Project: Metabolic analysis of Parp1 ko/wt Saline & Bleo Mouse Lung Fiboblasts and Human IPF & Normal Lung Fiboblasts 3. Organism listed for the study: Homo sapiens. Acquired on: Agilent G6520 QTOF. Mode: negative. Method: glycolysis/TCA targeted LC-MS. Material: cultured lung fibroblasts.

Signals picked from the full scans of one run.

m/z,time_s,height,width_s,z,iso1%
281.247,38,1.6e3,143,-,-
241.216,52,1.6e3,52,-,-
128.034,56,1.7e3,131,-,-
1040.039,67,8.0e4,4,1,30
171.137,79,1.9e3,37,-,-
285.100,94,2.6e3,88,-,-
241.216,104,2.1e3,49,-,-
242.177,107,2.9e3,7,-,-
248.042,113,1.8e3,9,-,-
249.036,115,5.4e3,8,-,-
217.002,115,3.3e3,15,-,-
208.935,115,1.9e3,11,-,-
880.020,122,9.6e3,49,1,22
1062.017,122,2.2e3,22,1,26
421.143,123,2.6e3,42,-,-
343.169,125,2.2e3,36,1,31
796.547,125,1.8e3,19,-,-
240.060,126,2.0e3,39,-,-
314.078,126,1.9e3,39,-,-
695.310,127,6.1e3,19,1,37
596.524,127,5.5e3,31,-,-
610.540,127,4.6e3,28,1,42
587.498,127,2.9e3,32,-,-
574.480,129,4.0e3,34,-,-
703.549,129,1.8e3,23,-,-
367.211,130,2.9e3,22,-,-
597.527,130,2.4e3,31,1,42
536.504,130,2.0e3,10,-,-
297.048,131,1.6e3,13,-,-
283.201,132,2.6e3,31,-,-
59.014,133,1.2e4,37,1,5
299.179,133,3.6e3,33,-,-
157.122,134,5.1e3,41,-,-
763.580,134,1.9e3,26,-,-
239.158,135,5.9e3,37,1,23
820.581,135,3.4e3,33,-,-
843.585,135,1.8e3,26,-,-
224.028,135,1.6e3,25,-,-
239.059,136,7.7e3,40,-,-
242.175,136,6.3e3,31,-,-
313.078,136,5.8e3,39,-,-
473.217,136,5.4e3,36,-,-
788.543,136,1.7e3,33,-,-
790.557,137,7.7e3,30,1,51
816.569,137,6.9e3,29,1,51
868.600,137,2.8e3,31,-,-
841.573,137,1.8e3,27,-,-
165.040,138,7.4e3,38,-,-
764.540,138,2.0e3,27,1,47
445.185,139,1.6e4,35,1,27
818.586,139,1.2e4,28,1,50
761.580,139,6.1e3,27,1,50
223.027,139,6.0e3,38,-,-
844.598,139,4.5e3,27,1,50
842.577,139,3.4e3,34,-,-
588.494,139,3.1e3,33,-,-
846.613,139,2.7e3,22,1,46
536.503,139,2.3e3,31,-,-
804.578,139,2.1e3,28,1,58
814.550,139,1.8e3,33,-,-
550.518,139,1.8e3,30,1,47
572.479,140,9.4e3,35,1,40
586.495,140,7.5e3,32,-,-
866.588,140,2.8e3,32,1,53
706.633,140,1.8e3,32,-,-
185.112,141,3.6e3,32,1,20
840.570,141,3.1e3,33,-,-
205.159,142,2.6e3,35,-,-
219.175,144,2.0e3,34,-,-
474.220,150,1.8e3,37,1,27
691.974,154,1.8e3,173,-,-
128.035,156,2.2e3,35,-,-
123.044,159,9.8e4,19,1,8
121.029,159,4.6e4,17,1,8
199.076,159,1.8e4,11,1,15
93.034,159,3.7e3,15,-,-
409.310,160,1.2e4,10,1,33
119.035,161,1.9e5,70,1,7
966.995,161,1.4e4,48,1,21
727.992,161,1.3e4,31,1,16
939.999,161,1.2e4,16,1,20
281.052,161,4.9e3,10,-,-
794.552,161,4.6e3,18,1,46
737.531,161,4.3e3,18,1,44
581.956,161,3.3e3,30,-,-
682.587,161,3.1e3,39,1,59
235.180,161,2.6e3,12,-,-
755.982,161,2.4e3,14,-,-
768.525,161,2.2e3,7,1,42
715.971,161,2.2e3,13,-,-
293.054,161,2.2e3,16,-,-
955.972,162,3.2e5,22,1,19
982.996,162,1.2e4,62,1,23
855.976,162,9.4e3,22,1,19
105.034,162,2.8e3,14,-,-
371.104,162,2.1e3,13,-,-
996.010,163,1.4e5,40,1,21
896.015,163,4.4e3,25,-,-
827.985,163,4.3e3,30,-,-
1005.969,163,2.3e3,23,1,27
211.131,163,1.9e3,6,-,-
229.086,164,7.7e4,12,1,15
335.127,164,4.5e3,11,1,28
227.071,164,3.4e3,11,-,-
816.570,164,2.6e3,8,1,59
153.055,165,4.3e4,18,1,9
233.154,165,9.4e3,9,1,17
761.577,165,6.3e3,9,-,-
818.589,165,5.3e3,8,1,54
554.339,165,2.6e3,9,1,38
264.159,165,2.4e3,20,-,-
844.612,165,2.0e3,8,-,-
530.299,165,1.6e3,11,1,34
259.097,166,1.2e5,10,1,17
151.043,166,4.7e3,13,1,13
241.089,166,4.3e3,11,1,22
211.077,166,3.0e3,14,-,-
257.079,166,2.8e3,14,-,-
239.068,166,1.8e3,15,-,-
365.138,167,8.7e3,13,1,25
401.115,167,2.9e3,13,1,33
295.072,168,6.9e3,14,1,27
773.529,168,2.4e3,9,-,-
734.528,168,1.6e3,10,1,63
790.544,169,7.5e3,13,1,46
774.542,169,5.2e3,14,1,55
135.045,169,5.0e3,16,1,14
792.555,169,4.9e3,15,1,51
772.527,169,4.7e3,12,1,51
788.525,169,4.7e3,11,1,56
746.512,170,8.7e3,11,1,54
748.526,171,2.1e4,12,1,48
764.523,171,1.3e4,12,1,48
738.511,171,5.7e3,12,1,46
776.554,171,3.9e3,13,1,45
720.494,171,2.4e3,12,1,54
726.539,171,1.9e3,22,1,48
766.536,172,2.3e4,13,1,50
762.518,172,5.7e3,7,-,-
736.522,172,4.2e3,14,-,-
778.564,172,2.1e3,15,-,-
722.511,173,2.1e4,12,1,45
750.540,173,1.5e4,14,1,43
742.537,173,7.7e3,14,1,43
716.521,173,5.3e3,16,1,45
740.521,173,3.7e3,15,1,45
431.125,173,3.1e3,17,1,31
263.096,173,2.1e3,31,-,-
714.508,174,3.4e3,15,1,47
744.550,174,3.4e3,26,1,50
717.523,174,2.1e3,16,1,43
183.067,174,1.8e3,31,-,-
289.107,175,5.6e4,16,1,20
395.148,175,9.0e3,16,1,30
325.083,176,8.2e3,17,-,-
700.526,176,2.6e3,24,-,-
271.097,176,2.5e3,20,1,22
327.088,177,3.2e3,15,1,22
326.108,180,7.6e3,45,-,-
245.077,180,3.8e3,58,-,-
285.100,180,2.7e3,99,-,-
266.089,184,3.1e3,48,-,-
461.135,184,2.1e3,19,1,33
425.159,185,7.1e3,15,-,-
319.118,186,1.1e4,21,-,-
388.154,186,3.8e3,18,1,29
355.094,187,3.0e3,19,-,-
426.162,188,1.9e3,15,-,-
302.065,189,6.7e3,44,1,22
261.059,189,1.7e3,91,-,-
243.061,190,7.8e3,52,-,-
320.120,190,2.3e3,22,1,24
870.536,190,2.1e3,15,1,60
279.038,191,8.2e3,47,1,16
867.514,192,1.0e4,16,1,53
865.501,193,1.8e4,15,1,54
846.538,194,1.6e3,15,1,65
794.531,194,1.6e3,4,-,-
841.501,195,1.1e4,15,1,55
843.515,195,7.1e3,16,1,47
839.485,196,3.2e3,16,1,61
845.531,197,2.9e3,16,-,-
455.169,197,1.8e3,23,-,-
819.516,198,1.3e4,16,1,51
821.531,198,5.7e3,16,1,40
464.312,198,2.5e3,16,-,-
817.502,199,8.6e3,16,1,50
795.519,199,4.7e3,17,1,49
489.276,200,2.4e3,14,1,38
791.495,200,2.0e3,13,-,-
793.504,201,4.1e3,17,-,-
797.531,201,2.6e3,19,1,44
794.519,201,2.2e3,13,-,-
524.276,202,2.1e3,18,1,31
481.311,202,1.7e3,19,1,20
473.281,204,4.2e3,15,1,36
769.507,204,2.1e3,22,1,57
500.276,205,6.4e3,17,1,28
480.307,205,6.3e3,17,-,-
436.283,205,2.9e3,15,1,29
462.298,205,2.2e3,20,1,24
478.292,206,4.7e3,18,1,39
452.277,207,2.2e3,21,-,-
424.228,208,1.8e3,16,-,-
421.225,209,1.2e5,15,1,22
321.209,210,4.3e3,17,1,20
335.225,210,3.7e3,15,1,24
772.521,210,3.5e3,33,-,-
465.303,211,6.3e3,16,1,33
423.226,212,9.2e3,16,-,-
337.207,212,2.0e3,16,-,-
351.220,212,1.6e3,20,-,-
771.516,216,6.9e3,32,-,-
773.532,217,7.4e4,27,1,46
307.194,217,3.9e3,17,-,-
429.078,217,3.1e3,15,-,-
293.178,219,1.2e4,16,1,16
323.191,219,2.0e3,16,-,-
759.517,220,2.3e3,27,-,-
747.517,221,8.1e4,28,1,45
745.502,221,8.9e3,28,1,52
353.203,221,2.2e3,21,1,27
761.534,222,3.3e3,33,1,51
733.502,222,2.8e3,26,-,-
719.485,223,7.5e3,25,-,-
309.174,223,2.9e3,19,-,-
279.163,225,6.7e3,19,-,-
349.205,225,2.9e3,14,-,-
339.199,226,1.5e4,18,1,22
250.144,227,4.4e3,13,-,-
720.488,227,3.3e3,26,1,66
465.292,230,2.8e3,20,1,34
381.372,230,1.9e3,24,-,-
325.183,231,3.9e4,20,1,21
367.356,231,3.3e3,25,-,-
265.147,232,2.1e4,19,-,-
134.046,232,1.1e4,55,-,-
183.009,232,1.6e3,24,-,-
267.146,233,1.7e3,18,-,-
266.150,235,3.2e3,19,-,-
71.014,235,2.4e3,100,-,-
248.972,237,1.0e4,79,-,-
325.305,238,1.9e3,7,-,-
311.166,239,3.6e4,21,1,21
365.341,239,2.8e3,19,-,-
85.029,240,2.0e3,82,-,-
239.075,240,1.8e3,63,-,-
217.030,241,2.5e4,152,-,-
339.325,241,2.7e3,22,-,-
227.202,241,1.6e3,17,-,-
181.070,243,4.6e3,145,-,-
237.116,243,1.8e3,21,-,-
297.152,245,1.0e4,21,1,20
216.035,245,5.7e3,148,-,-
367.105,246,2.9e3,21,-,-
132.093,246,1.7e3,16,-,-
89.024,247,9.9e3,115,-,-
357.278,247,3.0e3,24,-,-
311.294,248,6.0e3,24,1,25
143.034,248,2.4e3,82,-,-
101.024,248,2.2e3,116,-,-
215.032,249,7.1e4,149,-,-
359.293,249,3.0e3,20,-,-
309.278,250,2.9e3,25,-,-
218.033,250,2.2e3,81,-,-
333.277,250,1.9e3,25,-,-
307.265,251,1.8e3,7,-,-
297.276,252,3.2e3,22,-,-
331.263,254,1.0e4,27,-,-
212.088,254,1.8e3,60,-,-
113.023,255,6.7e3,122,-,-
365.222,255,1.8e3,25,-,-
327.232,256,3.6e4,26,1,26
463.325,256,5.0e3,26,-,-
161.045,256,3.2e3,64,-,-
329.247,257,2.3e4,27,1,24
285.269,257,6.9e3,29,-,-
332.266,259,2.5e3,25,-,-
319.241,260,2.1e3,28,-,-
283.264,261,2.8e5,29,1,19
363.208,261,2.8e3,25,-,-
379.250,261,2.5e3,29,-,-
909.548,261,2.0e3,31,-,-
464.329,261,1.6e3,22,-,-
303.232,263,7.0e4,29,-,-
305.246,263,1.1e4,30,1,27
307.261,263,2.6e3,20,-,-
483.295,263,2.5e3,24,1,31
310.149,264,3.6e4,57,-,-
171.137,264,1.8e3,154,-,-
179.055,265,2.1e4,65,1,9
339.205,265,3.6e3,31,1,32
911.563,265,2.6e3,39,1,71
282.251,266,1.6e4,31,-,-
304.235,266,1.5e4,28,-,-
312.160,266,1.8e3,26,-,-
884.536,267,9.5e3,38,-,-
270.251,268,3.3e3,30,-,-
302.219,269,5.7e3,30,-,-
218.032,269,1.7e3,39,-,-
281.248,270,7.5e4,31,-,-
883.532,270,1.8e4,40,-,-
461.310,270,1.8e3,27,-,-
872.536,270,1.6e3,41,1,48
341.204,270,1.6e3,24,-,-
885.549,271,1.1e5,38,1,49
269.247,271,1.3e4,33,-,-
301.216,272,2.5e4,30,-,-
435.295,273,3.2e3,28,-,-
888.560,274,6.0e3,39,1,24
171.101,274,1.8e3,39,-,-
271.228,276,2.7e3,34,1,25
130.087,277,2.4e5,75,-,-
121.030,277,4.3e3,27,-,-
859.530,277,2.7e3,42,-,-
279.232,278,2.8e4,32,1,21
256.236,279,4.0e4,34,-,-
131.090,280,1.8e4,75,1,12
277.216,280,4.2e3,32,-,-
296.135,280,3.0e3,34,-,-
858.520,280,2.6e3,42,-,-
871.533,281,3.0e3,37,-,-
187.004,282,2.2e3,5,-,-
255.232,283,2.4e5,34,-,-
267.232,283,6.1e3,33,1,23
857.517,283,4.7e3,42,-,-
861.547,284,2.9e3,39,1,47
351.219,284,2.5e3,31,-,-
253.216,285,2.3e4,35,-,-
257.237,285,4.8e3,36,-,-
297.245,285,3.4e3,36,1,26
311.160,286,3.8e3,14,-,-
241.072,286,1.7e3,26,1,27
833.517,287,1.6e3,36,1,48
212.088,290,1.7e3,26,-,-
254.220,293,4.2e3,35,-,-
187.006,293,3.8e3,25,-,-
247.169,293,1.8e3,15,-,-
241.216,294,1.3e4,37,1,19
249.185,295,9.6e3,31,-,-
168.066,295,9.3e3,52,1,13
251.200,295,2.7e3,35,-,-
556.274,296,1.8e3,37,-,-
557.285,297,1.7e3,41,-,-
250.188,298,1.9e3,36,-,-
228.204,299,3.6e3,41,-,-
555.271,300,5.9e3,39,-,-
509.287,300,3.4e3,44,1,33
150.054,300,1.9e3,48,-,-
285.101,301,2.3e3,59,-,-
261.058,301,1.8e3,38,-,-
227.201,306,2.2e4,35,-,-
157.035,306,2.4e3,54,-,-
172.988,310,2.8e3,29,-,-
243.061,312,6.9e3,94,-,-
881.022,312,1.9e3,138,1,18
269.231,313,1.8e3,21,-,-
299.257,314,5.8e3,48,-,-
261.058,314,2.1e3,25,-,-
728.994,314,2.0e3,42,-,-
354.050,316,1.6e3,36,-,-
531.271,316,1.6e3,40,-,-
213.185,317,4.4e3,43,-,-
483.177,318,2.4e3,46,1,38
353.047,321,7.7e3,31,-,-
88.040,321,2.7e3,62,-,-
482.174,322,6.4e3,46,-,-
114.055,325,1.6e4,88,-,-
172.957,325,1.6e3,59,-,-
299.201,327,2.7e3,38,-,-
285.099,328,2.2e3,32,-,-
115.066,328,1.8e3,23,-,-
136.016,329,1.9e3,28,-,-
239.076,329,1.8e3,110,-,-
248.972,330,1.3e4,352,-,-
128.034,331,1.6e3,46,-,-
116.071,333,4.2e4,86,1,7
199.169,333,4.6e3,54,-,-
151.040,333,3.0e3,30,-,-
433.330,337,1.9e3,69,-,-
377.085,345,1.6e3,31,-,-
293.175,347,3.7e3,74,1,24
185.154,351,2.4e3,31,1,15
241.216,362,1.8e3,80,-,-
204.085,365,5.0e3,58,-,-
164.071,370,9.2e4,79,1,11
377.085,370,2.0e3,53,-,-
203.082,371,3.3e4,58,-,-
217.022,372,4.4e3,12,-,-
147.044,379,5.4e3,72,-,-
249.032,379,3.5e3,45,-,-
282.083,383,2.1e3,81,-,-
115.074,387,1.7e3,118,-,-
138.019,393,1.8e3,36,-,-
217.018,395,3.6e3,17,-,-
171.138,396,3.4e3,116,-,-
247.040,398,7.4e3,159,-,-
249.034,401,3.7e3,18,-,-
148.043,406,1.7e4,96,-,-
728.992,407,1.6e3,14,-,-
